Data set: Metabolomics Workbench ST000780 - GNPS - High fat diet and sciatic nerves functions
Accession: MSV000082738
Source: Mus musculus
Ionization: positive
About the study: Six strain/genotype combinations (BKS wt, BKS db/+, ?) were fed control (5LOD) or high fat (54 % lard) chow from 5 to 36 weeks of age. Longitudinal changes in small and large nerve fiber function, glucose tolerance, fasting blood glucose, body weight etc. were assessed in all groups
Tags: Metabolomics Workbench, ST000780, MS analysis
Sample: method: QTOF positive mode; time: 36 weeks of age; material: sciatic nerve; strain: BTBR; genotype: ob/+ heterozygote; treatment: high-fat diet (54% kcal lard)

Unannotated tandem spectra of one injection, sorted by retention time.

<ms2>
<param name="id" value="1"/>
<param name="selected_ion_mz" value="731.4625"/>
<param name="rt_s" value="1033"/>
<moz>89.0610 133.0841 177.1130 184.0724 221.1394 239.0008 259.0661 309.1863 339.2874 340.2913 392.2916 393.2990 397.2406 433.0247 453.0898 495.1461 537.3892 590.5565 609.0482 713.5904 722.9451 731.4598</moz>
<RelativeIntensity>131 388 246 1093 108 449 446 93 827 621 418 471 79 467 84 294 704 161 293 317 1118 10000</RelativeIntensity>
</ms2>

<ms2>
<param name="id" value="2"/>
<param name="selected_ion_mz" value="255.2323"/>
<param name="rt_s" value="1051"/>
<moz>59.0630 60.0649 74.9316 88.0230 88.9385 97.9921 98.9759 116.9684 117.9710 134.9836 135.1153 135.9650 159.0111 159.0320 172.9861 195.0005 195.0357 196.0395 197.0412 219.2126 237.2219 255.2322</moz>
<RelativeIntensity>1981 609 528 1044 409 592 1306 9658 2190 1553 341 779 384 650 632 1342 10000 3840 3948 607 920 1273</RelativeIntensity>
</ms2>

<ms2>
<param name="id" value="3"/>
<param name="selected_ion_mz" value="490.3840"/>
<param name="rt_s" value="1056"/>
<moz>55.0570 59.0665 83.0871 100.1129 116.9684 134.9777 149.0235 195.0360 196.0399 237.0821 238.0864 254.0905 256.9665 295.1418 296.1347 296.1534 342.0133 430.1028 432.1169 455.3335 455.3580 490.3862</moz>
<RelativeIntensity>238 287 731 7969 953 186 196 5073 2432 6543 7339 170 257 643 1196 184 445 222 1833 513 342 10000</RelativeIntensity>
</ms2>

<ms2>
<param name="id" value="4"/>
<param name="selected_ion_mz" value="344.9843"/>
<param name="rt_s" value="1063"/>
<moz>59.0634 104.9928 165.0023 180.9790 181.0147 199.0258 225.0074 240.9648 241.0741 262.9811 328.0828 344.9846</moz>
<RelativeIntensity>302 2542 217 776 1666 456 342 245 297 10000 1484 8462</RelativeIntensity>
</ms2>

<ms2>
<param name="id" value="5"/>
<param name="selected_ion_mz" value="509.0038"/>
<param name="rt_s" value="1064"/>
<moz>89.0608 133.0860 177.1116 262.9818 272.9768 315.0073 323.0366 326.8885 338.9786 339.0390 344.9834 390.9697 404.9754 421.0405 426.9874 430.8608 448.9382 448.9919 466.9958 497.3103 502.9857 503.3123</moz>
<RelativeIntensity>964 1261 689 5156 618 664 880 598 1060 1192 7988 1195 608 2214 1338 657 1859 10000 560 1123 1904 516</RelativeIntensity>
</ms2>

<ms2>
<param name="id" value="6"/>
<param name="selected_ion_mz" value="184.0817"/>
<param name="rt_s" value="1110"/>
<moz>82.9990 98.9807 101.0093 111.0060 119.0161 124.0253 124.9916 143.0208 143.0563 161.0655 184.0789</moz>
<RelativeIntensity>10000 304 7871 1038 371 6548 456 2539 3027 1639 646</RelativeIntensity>
</ms2>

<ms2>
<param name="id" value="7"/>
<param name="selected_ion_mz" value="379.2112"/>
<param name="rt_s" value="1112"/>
<moz>98.9780 149.0256 154.9332 172.9450 196.9437 198.9600 214.9547 216.9514 220.9471 232.9654 256.9657 257.0024 257.9706 258.9623 259.9607 260.9621 274.9782 275.0120 276.9778 280.0988 318.9585 318.9971</moz>
<RelativeIntensity>544 564 1077 831 1348 348 10000 508 308 810 3032 1242 631 4958 325 390 436 555 358 564 270 1256</RelativeIntensity>
</ms2>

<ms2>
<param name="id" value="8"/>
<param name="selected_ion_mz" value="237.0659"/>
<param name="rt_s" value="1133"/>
<moz>88.9376 98.9763 114.9531 116.9684 134.9788 152.9908 158.9968 159.0332 195.0363</moz>
<RelativeIntensity>585 1565 526 10000 884 282 737 445 8213</RelativeIntensity>
</ms2>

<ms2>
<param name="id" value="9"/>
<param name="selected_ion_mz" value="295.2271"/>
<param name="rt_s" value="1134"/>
<moz>116.9683 117.9704 134.9794 152.9895 161.0952 162.1023 195.0352 196.0400 199.0309 222.1220 234.9033 237.0828 277.2115 278.1746</moz>
<RelativeIntensity>6064 511 1110 455 355 468 10000 2028 342 362 529 9111 477 221</RelativeIntensity>
</ms2>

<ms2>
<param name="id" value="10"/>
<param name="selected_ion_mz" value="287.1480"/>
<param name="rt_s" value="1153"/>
<moz>59.0632 100.1102 106.9650 110.1026 113.0600 116.9683 150.1314 166.9853 167.0213 184.1704 214.9526 226.9836 227.0144 232.8556 234.1928 252.2018 269.1889 270.1333 270.2135 270.2504 270.2783 287.1458</moz>
<RelativeIntensity>2703 681 4460 714 6392 2209 1251 5570 1760 2156 998 1367 1026 692 1736 4323 1117 746 8395 3357 2610 10000</RelativeIntensity>
</ms2>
